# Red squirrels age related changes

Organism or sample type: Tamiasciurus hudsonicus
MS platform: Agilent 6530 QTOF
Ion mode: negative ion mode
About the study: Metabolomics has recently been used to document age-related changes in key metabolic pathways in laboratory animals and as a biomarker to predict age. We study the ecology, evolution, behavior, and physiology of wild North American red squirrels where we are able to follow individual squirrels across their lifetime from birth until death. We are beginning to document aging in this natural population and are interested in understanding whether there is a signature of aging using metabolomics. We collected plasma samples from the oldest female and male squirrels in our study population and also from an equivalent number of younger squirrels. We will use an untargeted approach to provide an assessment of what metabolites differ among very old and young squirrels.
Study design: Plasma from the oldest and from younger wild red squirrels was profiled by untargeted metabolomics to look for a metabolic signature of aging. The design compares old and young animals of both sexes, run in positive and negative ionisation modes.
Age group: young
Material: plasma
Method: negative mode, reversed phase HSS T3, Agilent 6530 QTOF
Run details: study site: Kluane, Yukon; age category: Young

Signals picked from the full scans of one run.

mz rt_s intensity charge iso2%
188.092 149 1.9e3 - -
205.017 149 8.6e3 1 -
293.054 149 7.0e3 - -
215.033 149 6.0e3 - -
87.045 149 5.8e3 - -
306.102 149 5.3e3 1 -
439.102 149 4.4e3 1 36
237.059 149 3.0e3 - -
295.052 149 2.9e3 - -
257.077 149 2.3e3 - -
564.193 149 2.2e3 1 -
145.061 149 2.2e3 - -
290.018 149 2.0e3 - -
260.059 150 3.4e3 - -
224.028 150 3.3e3 - -
344.135 150 2.4e3 1 -
683.265 150 2.4e3 1 -
300.048 150 2.3e3 - -
276.085 150 1.9e3 - -
284.015 150 1.9e3 - -
422.156 150 1.7e3 - -
222.030 150 8.8e3 - -
200.048 150 2.2e3 - -
413.103 150 2.2e3 1 -
538.192 150 1.6e3 1 -
419.118 151 3.2e3 - -
166.076 151 2.4e3 - -
329.149 151 2.1e3 - -
147.047 152 3.6e3 - -
524.091 152 5.2e3 - -
257.075 152 1.7e3 - -
245.113 153 1.8e3 - -
403.960 153 1.7e3 - -
308.935 153 1.7e3 - -
392.014 154 1.8e3 1 -
698.179 154 1.6e3 1 -
248.945 154 2.5e3 - -
268.942 155 1.0e4 - -
308.938 155 1.6e3 - -
402.958 156 1.2e4 - -
246.946 156 6.2e3 - -
416.934 156 3.4e3 - -
237.065 156 1.7e3 - -
398.030 156 1.6e3 - -
612.938 156 3.6e3 1 27
422.944 156 3.5e3 1 12
141.017 157 1.6e3 - -
256.973 157 8.9e3 1 -
424.034 157 1.7e3 - -
145.055 158 2.2e3 1 -
343.065 158 2.0e3 - -
145.060 158 2.3e3 1 -
356.044 158 1.7e3 - -
271.031 159 8.2e3 1 10
206.996 159 2.4e3 - -
129.019 159 1.7e3 - -
199.804 160 6.3e3 - -
278.954 160 1.8e3 - -
195.811 161 1.1e4 - -
131.035 162 9.7e3 1 -
248.951 162 1.6e3 - -
293.086 163 1.9e3 - -
274.002 165 2.0e3 - -
179.051 166 3.9e3 - -
225.077 166 2.3e3 - -
175.021 169 1.7e3 - -
171.066 169 4.8e3 1 -
241.082 170 4.2e3 - -
287.088 170 1.2e4 1 -
277.060 170 6.6e3 1 39
236.096 170 2.9e3 - -
281.088 170 2.0e3 - -
246.993 171 9.8e3 1 -
140.987 172 2.2e3 - -
216.981 173 1.2e4 1 9
87.046 173 3.1e3 - -
309.110 173 3.5e3 1 -
223.029 174 3.1e3 - -
291.019 174 2.1e3 - -
259.005 174 1.8e3 - -
313.057 174 8.1e3 1 -
174.956 174 3.8e3 - -
301.058 174 3.3e3 - -
179.055 174 3.3e3 - -
257.819 175 5.8e3 - -
197.808 175 3.3e3 - -
195.811 175 2.7e3 - -
191.017 175 2.7e3 - -
923.197 175 1.7e3 - -
326.125 175 1.6e3 - -
255.822 176 5.6e3 - -
140.991 176 1.7e3 - -
259.817 176 2.1e3 - -
285.057 177 1.6e3 - -
160.842 177 1.1e4 - -
162.839 177 1.0e4 - -
233.013 178 2.9e3 - -
241.919 178 2.1e3 - -
145.051 179 3.2e3 - -
175.018 179 2.9e3 - -
185.043 179 5.6e3 - -
73.030 180 2.8e3 - -
279.108 180 2.9e3 - -
229.069 180 2.0e3 - -
212.056 181 3.0e3 - -
207.050 181 2.7e3 - -
444.114 182 2.4e3 1 -
156.066 183 8.2e3 - -
164.836 183 3.7e3 - -
191.019 184 2.0e3 - -
59.014 184 2.1e3 - -
130.087 185 3.0e3 - -
365.019 185 5.4e3 - -
313.055 186 2.7e3 - -
194.045 187 2.3e3 - -
368.972 188 6.1e3 1 16
230.951 188 3.5e3 - -
240.978 189 6.3e3 - -
205.839 190 2.1e3 - -
225.080 190 2.0e3 - -
329.087 190 1.7e3 - -
140.986 191 2.2e3 - -
178.977 192 1.6e3 - -
132.049 193 3.7e3 - -
180.016 193 6.2e3 - -
149.024 193 3.8e3 1 -
131.035 193 2.3e3 - -
203.998 193 1.6e3 - -
167.032 194 2.3e3 - -
217.012 195 3.4e3 1 -
146.055 195 1.7e3 - -
161.046 198 3.2e3 - -
313.068 199 2.6e3 - -
174.955 200 3.6e3 - -
382.101 200 3.1e3 - -
246.993 202 4.5e3 - -
402.133 202 1.8e3 1 -
286.090 203 6.3e3 - -
437.214 203 5.7e3 1 -
276.062 203 3.4e3 - -
343.979 203 2.5e3 - -
345.974 203 1.6e3 - -
174.956 204 4.0e3 - -
313.057 205 7.5e3 1 -
261.009 206 2.2e3 - -
212.002 207 1.1e4 - -
176.038 207 7.3e3 1 -
175.011 207 1.7e3 - -
249.039 208 1.6e3 - -
175.013 209 2.2e3 - -
185.043 209 3.5e3 - -
194.045 210 1.0e4 1 -
216.981 210 3.7e3 - -
167.033 210 2.2e3 - -
161.045 212 3.3e3 - -
345.122 216 8.3e3 1 35
309.145 216 7.7e3 1 -
339.066 216 2.0e3 - -
343.068 216 5.4e3 - -
216.086 216 2.0e3 - -
215.034 216 1.9e3 - -
709.153 216 1.9e3 1 -
355.071 216 1.6e3 - -
289.094 217 4.7e3 1 33
343.120 217 3.3e3 - -
304.053 217 2.6e3 - -
187.060 217 2.2e3 - -
266.068 217 1.8e3 - -
217.015 217 3.4e3 - -
326.126 217 1.8e3 - -
466.097 218 1.1e4 1 -
237.044 218 5.8e3 - -
301.068 219 1.9e3 - -
303.071 219 4.7e3 - -
505.119 219 4.1e3 - -
249.086 219 4.0e3 - -
491.122 219 3.1e3 - -
300.072 219 2.3e3 - -
221.089 219 1.9e3 - -
681.222 219 1.7e3 1 62
212.002 220 9.4e3 - -
191.019 220 8.8e3 1 -
655.225 220 6.8e3 1 62
264.051 220 2.2e3 - -
681.227 220 1.7e3 1 62
839.310 220 5.0e3 1 98
182.053 220 4.9e3 - -
649.209 220 4.7e3 1 64
116.051 220 3.8e3 - -
665.181 220 3.7e3 1 68
433.149 220 3.2e3 - -
243.050 220 3.0e3 - -
868.263 220 2.9e3 1 82
427.098 220 1.9e3 1 -
385.141 220 1.9e3 - -
332.009 220 1.7e3 - -
189.075 221 4.8e3 - -
497.134 221 3.2e3 - -
434.211 221 2.2e3 - -
265.065 221 2.2e3 - -
195.113 221 1.9e3 - -
383.143 221 1.7e3 - -
197.047 221 3.9e3 - -
320.117 221 2.5e3 - -
371.120 221 2.5e3 1 45
523.143 221 2.1e3 1 46
487.113 222 3.4e3 - -
285.058 222 2.8e3 - -
489.110 222 1.9e3 - -
248.059 222 1.9e3 - -
225.061 222 1.7e3 - -
253.062 222 8.7e3 - -
299.072 222 5.6e3 - -
343.989 223 3.6e3 - -
247.027 223 1.8e3 - -
144.066 223 1.8e3 - -
333.041 223 2.1e3 - -
296.050 223 1.9e3 - -
217.029 224 2.5e3 - -
99.045 224 2.0e3 - -
310.114 224 1.7e3 - -
382.101 224 2.7e3 - -
339.062 224 2.6e3 - -
363.107 225 1.8e3 1 -
175.061 226 3.4e3 - -
215.034 226 2.4e3 - -
113.060 226 2.1e3 - -
375.180 227 2.6e3 1 45
178.977 227 1.7e3 - -
295.046 228 1.2e4 - -
174.956 229 3.8e3 - -
373.092 229 2.4e3 1 43
207.051 229 2.2e3 - -
249.038 230 3.3e3 - -
137.024 230 1.9e3 - -
160.841 230 5.4e3 - -
383.124 230 1.7e3 - -
162.838 231 5.3e3 - -
257.819 231 2.5e3 - -
255.822 232 3.0e3 - -
305.914 232 1.7e3 - -
374.959 233 1.8e3 - -
630.058 233 1.7e3 - -
651.072 233 1.7e3 - -
345.020 233 2.1e3 - -
365.011 233 1.7e3 - -
716.205 234 7.5e3 1 12
738.186 235 3.4e3 1 15
383.116 235 1.8e3 - -
261.000 236 4.9e3 1 -
505.099 236 1.7e3 1 -
219.033 237 2.5e3 - -
218.105 237 6.2e3 - -
504.171 237 2.3e3 1 -
422.113 238 1.6e3 - -
511.055 238 5.5e3 - -
247.028 239 2.5e3 - -
131.071 240 1.9e3 - -
384.989 241 1.7e3 - -
198.989 241 2.2e3 - -
308.053 242 4.8e3 - -
447.901 242 2.9e3 - -
197.808 243 1.6e3 - -
369.015 243 3.7e3 - -
230.997 244 5.0e3 - -
113.022 244 4.2e3 - -
610.084 245 2.0e3 1 -
175.024 245 6.4e3 - -
625.052 245 5.0e3 1 20
917.131 245 2.7e3 1 20
317.016 245 2.2e3 - -
191.020 245 2.1e3 - -
933.102 245 1.7e3 1 23
624.051 246 5.1e3 - -
109.030 246 4.7e3 - -
575.139 246 2.1e3 - -
609.080 246 7.0e3 - -
383.030 246 5.6e3 - -
895.147 246 4.0e3 1 17
321.039 247 6.4e3 - -
308.049 248 5.0e3 - -
615.095 248 4.3e3 - -
375.039 248 3.4e3 - -
445.903 248 3.3e3 - -
409.927 249 7.5e3 1 61
343.021 249 5.1e3 - -
151.040 249 1.8e3 - -
555.136 249 7.5e3 1 11
308.065 249 3.2e3 - -
374.957 249 1.9e3 1 -
255.822 250 4.1e3 - -
257.819 250 4.1e3 - -
577.118 250 3.2e3 1 -
224.056 250 1.9e3 - -
137.024 251 3.2e3 - -
186.055 252 5.7e3 - -
160.841 252 1.1e4 1 85
245.129 252 5.2e3 1 -
291.133 252 1.7e3 - -
164.835 255 3.2e3 - -
343.088 256 1.8e3 - -
157.048 257 1.7e3 - -
247.028 257 5.0e3 - -
131.071 257 1.9e3 - -
405.042 260 2.0e3 1 -
327.025 261 5.8e3 1 36
305.043 261 4.6e3 - -
561.123 261 5.7e3 1 10
399.025 262 1.7e3 - -
221.049 264 2.4e3 - -
221.047 264 3.0e3 - -
260.992 264 2.4e3 - -
143.070 265 1.7e3 - -
187.057 266 2.4e3 - -
295.046 266 8.1e3 - -
343.069 266 1.6e3 - -
265.029 267 1.9e3 - -
398.109 267 1.8e3 - -
147.065 267 1.8e3 - -
281.101 268 1.2e4 1 -
189.010 268 2.5e3 - -
289.898 268 2.1e3 - -
187.014 268 6.8e3 - -
254.929 268 2.6e3 - -
291.895 268 2.0e3 - -
198.047 268 1.7e3 - -
275.105 269 2.6e3 1 -
145.044 269 3.5e3 - -
282.108 269 1.6e3 1 -
175.061 271 3.2e3 - -
244.999 275 3.2e3 1 -
278.016 275 4.2e3 - -
153.019 275 2.7e3 - -
137.024 277 3.9e3 - -
204.030 279 2.8e3 - -
345.120 279 2.4e3 - -
335.090 279 2.1e3 - -
190.928 280 1.6e3 - -
412.089 282 6.4e3 - -
174.955 282 4.8e3 - -
131.071 283 4.7e3 1 -
259.129 283 7.3e3 1 -
178.977 283 1.8e3 - -
203.002 285 5.9e3 - -
304.049 285 1.6e3 - -
203.001 286 6.1e3 - -
138.055 286 2.4e3 - -
265.080 286 2.3e3 - -
182.047 287 1.6e3 - -
109.066 287 2.4e3 - -
219.123 287 1.7e3 - -
249.088 288 5.3e3 1 -
158.082 290 3.9e3 - -
187.014 290 3.8e3 - -
255.822 291 5.8e3 - -
257.819 291 4.9e3 - -
398.903 291 1.9e3 - -
147.066 291 2.2e3 - -
281.100 292 7.8e3 1 -
289.897 292 4.3e3 - -
291.894 292 3.9e3 - -
444.037 292 2.1e3 - -
398.101 293 3.2e3 1 -
259.007 293 2.2e3 - -
85.066 293 1.7e3 - -
531.136 293 2.6e3 1 -
392.067 293 2.0e3 - -
359.115 294 1.9e3 - -
259.816 295 1.9e3 - -
236.009 295 9.8e3 1 35
134.061 295 8.2e3 1 -
197.807 295 8.2e3 - -
195.810 295 7.3e3 - -
342.887 295 5.6e3 1 14
447.079 295 1.9e3 1 -
398.090 295 1.7e3 - -
557.260 296 6.1e3 1 10
199.805 296 3.9e3 - -
580.132 296 3.1e3 1 -
303.923 296 2.8e3 - -
437.049 296 1.8e3 1 49
481.974 296 1.6e3 - -
305.921 296 1.9e3 - -
261.044 296 1.7e3 - -
308.009 297 2.3e3 - -
268.082 299 3.2e3 - -
167.034 299 2.1e3 - -
287.024 301 2.3e3 - -
369.083 301 2.2e3 - -
245.012 302 2.9e3 - -
323.134 303 3.7e3 1 -
188.034 303 1.8e3 - -
121.029 304 7.8e3 1 -
203.085 307 2.7e3 1 -
284.024 308 1.9e3 - -
315.096 310 2.8e3 1 -
205.012 310 2.8e3 - -
274.009 310 1.8e3 - -
355.068 311 1.7e3 - -
222.076 311 3.4e3 - -
